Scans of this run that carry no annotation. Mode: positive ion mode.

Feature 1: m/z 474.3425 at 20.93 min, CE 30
ProductMz  RelativeIntensity
74.0968  33
88.1121  100
90.9283  26
102.1274  52
106.0691  27

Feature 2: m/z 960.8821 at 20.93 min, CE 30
ProductMz  RelativeIntensity
102.1275  100
103.1311  16
204.9013  5
264.0837  5
298.0555  5
385.3366  5

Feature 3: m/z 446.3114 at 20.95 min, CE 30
ProductMz  RelativeIntensity
64.8872  23
88.1119  100
102.1279  55
232.9247  24

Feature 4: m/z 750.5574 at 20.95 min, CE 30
ProductMz  RelativeIntensity
88.1119  100
93.3240  5
658.2113  5

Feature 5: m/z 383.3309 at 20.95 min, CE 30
ProductMz  RelativeIntensity
88.1121  21
132.4616  17
228.3105  24
383.3301  100

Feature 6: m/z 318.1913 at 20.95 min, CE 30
ProductMz  RelativeIntensity
82.2903  99
105.6542  100
214.0270  94
273.5119  96

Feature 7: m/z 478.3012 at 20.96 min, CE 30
ProductMz  RelativeIntensity
55.4449  2
57.8235  2
67.8048  2
88.1119  100
102.1274  3
149.5930  2
156.4536  2
204.2843  2

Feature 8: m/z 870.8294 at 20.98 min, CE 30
ProductMz  RelativeIntensity
150.0243  74
161.8423  85
218.2572  92
765.8835  100

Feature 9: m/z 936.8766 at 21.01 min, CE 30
ProductMz  RelativeIntensity
102.1264  85
104.6336  84
161.5062  92
165.7188  82
186.5857  91
283.2558  100
750.2285  79

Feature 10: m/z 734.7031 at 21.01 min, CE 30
ProductMz  RelativeIntensity
203.0144  77
221.8153  81
357.5900  81
492.4926  100

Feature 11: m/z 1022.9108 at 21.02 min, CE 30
ProductMz  RelativeIntensity
109.9678  96
277.6750  91
449.8370  93
483.7637  100

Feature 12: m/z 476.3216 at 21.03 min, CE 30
ProductMz  RelativeIntensity
88.1119  100
102.1277  80
117.1059  27
349.8007  26

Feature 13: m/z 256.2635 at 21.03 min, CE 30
ProductMz  RelativeIntensity
54.9296  12
67.9265  13
68.0579  13
256.2631  100

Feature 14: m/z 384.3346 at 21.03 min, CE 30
ProductMz  RelativeIntensity
74.9974  56
84.9084  47
88.1121  65
102.1279  49
270.7270  55
384.3374  100

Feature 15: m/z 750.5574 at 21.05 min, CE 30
ProductMz  RelativeIntensity
82.2767  5
88.1119  100
101.3309  5
149.3634  6
217.9421  5
296.5240  6
299.4809  6
574.9466  6

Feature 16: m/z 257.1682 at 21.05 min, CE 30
ProductMz  RelativeIntensity
64.9300  22
93.0116  24
110.1068  23
152.0459  22
257.1684  100

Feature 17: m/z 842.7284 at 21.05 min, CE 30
ProductMz  RelativeIntensity
150.0953  14
167.9502  15
207.8130  14
265.2668  16
842.7278  100

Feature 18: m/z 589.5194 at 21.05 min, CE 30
ProductMz  RelativeIntensity
67.0542  16
69.0700  26
79.0543  5
81.0699  34
83.0855  23
93.0702  7
95.0851  39
97.1009  26
107.0854  11
109.1011  21
111.0805  5
111.1170  10
121.1013  19
135.1169  20
137.1322  10
149.1330  11
163.1486  10
233.2263  7
251.2353  10
265.2538  12
293.9440  5
496.3177  5
589.5187  100

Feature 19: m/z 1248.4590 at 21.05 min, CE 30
ProductMz  RelativeIntensity
181.0960  90
356.1606  100
530.8463  99

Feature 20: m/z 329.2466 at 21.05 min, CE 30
ProductMz  RelativeIntensity
79.9116  27
88.1117  26
102.1277  100
211.9103  22

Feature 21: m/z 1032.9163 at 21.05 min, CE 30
ProductMz  RelativeIntensity
494.9745  100
548.6287  95
659.8435  100
733.6317  92

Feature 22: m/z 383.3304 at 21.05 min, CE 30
ProductMz  RelativeIntensity
153.1187  18
248.1889  20
314.8640  18
383.3307  100

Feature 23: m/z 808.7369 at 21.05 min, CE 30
ProductMz  RelativeIntensity
117.2092  66
134.5083  74
184.0730  100
201.4368  71
796.3539  73

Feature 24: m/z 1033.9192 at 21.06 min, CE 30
ProductMz  RelativeIntensity
125.7469  99
425.9215  100

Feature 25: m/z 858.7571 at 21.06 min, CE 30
ProductMz  RelativeIntensity
95.0855  81
97.1011  56
109.1014  59
111.1167  33
121.1008  52
135.1164  44
149.1329  32
225.8069  29
280.7049  27
513.4561  27
576.5107  41
589.5156  66
590.5244  100
858.7596  69

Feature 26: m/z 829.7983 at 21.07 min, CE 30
ProductMz  RelativeIntensity
100.7917  14
114.3372  12
120.5799  13
184.0727  30
360.6486  13
523.4764  53
570.5442  100

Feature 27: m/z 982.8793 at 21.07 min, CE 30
ProductMz  RelativeIntensity
200.4660  74
235.6536  91
237.6806  100
741.0368  85

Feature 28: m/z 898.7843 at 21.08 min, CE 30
ProductMz  RelativeIntensity
95.0853  100
137.1320  37
495.9171  34
616.5395  42
855.2766  33
898.7936  69

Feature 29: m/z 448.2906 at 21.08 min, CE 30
ProductMz  RelativeIntensity
83.9620  40
88.1122  100
118.8411  40
138.9264  44
152.1486  42
342.2217  38
354.2768  48

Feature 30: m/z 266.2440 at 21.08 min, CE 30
ProductMz  RelativeIntensity
51.2365  4
66.6220  4
102.1274  100

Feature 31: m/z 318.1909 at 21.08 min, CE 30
ProductMz  RelativeIntensity
57.9642  100
59.3043  89
78.6945  92
159.9408  95
200.5883  93
271.6935  90

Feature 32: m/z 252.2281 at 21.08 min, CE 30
ProductMz  RelativeIntensity
51.6185  4
88.1120  12
102.1276  100
151.6997  4
238.2684  4

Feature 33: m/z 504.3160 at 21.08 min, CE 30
ProductMz  RelativeIntensity
54.0458  45
88.1117  98
102.1279  100
104.0944  45
141.8165  47
411.4351  47

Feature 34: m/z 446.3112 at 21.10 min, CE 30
ProductMz  RelativeIntensity
61.2131  27
73.4681  32
88.1120  100
102.1275  70
123.0976  29
123.7389  27

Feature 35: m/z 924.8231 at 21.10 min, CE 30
ProductMz  RelativeIntensity
111.0432  100
139.9721  56
182.8353  64
282.9169  67
378.9541  89
663.1228  64
869.0414  59

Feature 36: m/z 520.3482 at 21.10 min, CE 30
ProductMz  RelativeIntensity
88.1121  100
100.9283  45
102.1273  57
502.3983  36

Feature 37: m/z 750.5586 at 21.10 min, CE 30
ProductMz  RelativeIntensity
88.1120  100
116.8857  13
129.0505  13
145.1567  12
185.0304  15
235.0907  12
677.2336  14

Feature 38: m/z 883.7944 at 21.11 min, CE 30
ProductMz  RelativeIntensity
99.2118  78
110.9747  88
210.5410  100
413.0306  100

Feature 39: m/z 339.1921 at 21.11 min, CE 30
ProductMz  RelativeIntensity
58.9317  22
102.1277  100

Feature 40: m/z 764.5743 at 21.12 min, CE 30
ProductMz  RelativeIntensity
102.1276  100
190.8349  4
212.4650  3
464.6446  3

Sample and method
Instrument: Thermo Orbitrap ID-X Tribrid
Run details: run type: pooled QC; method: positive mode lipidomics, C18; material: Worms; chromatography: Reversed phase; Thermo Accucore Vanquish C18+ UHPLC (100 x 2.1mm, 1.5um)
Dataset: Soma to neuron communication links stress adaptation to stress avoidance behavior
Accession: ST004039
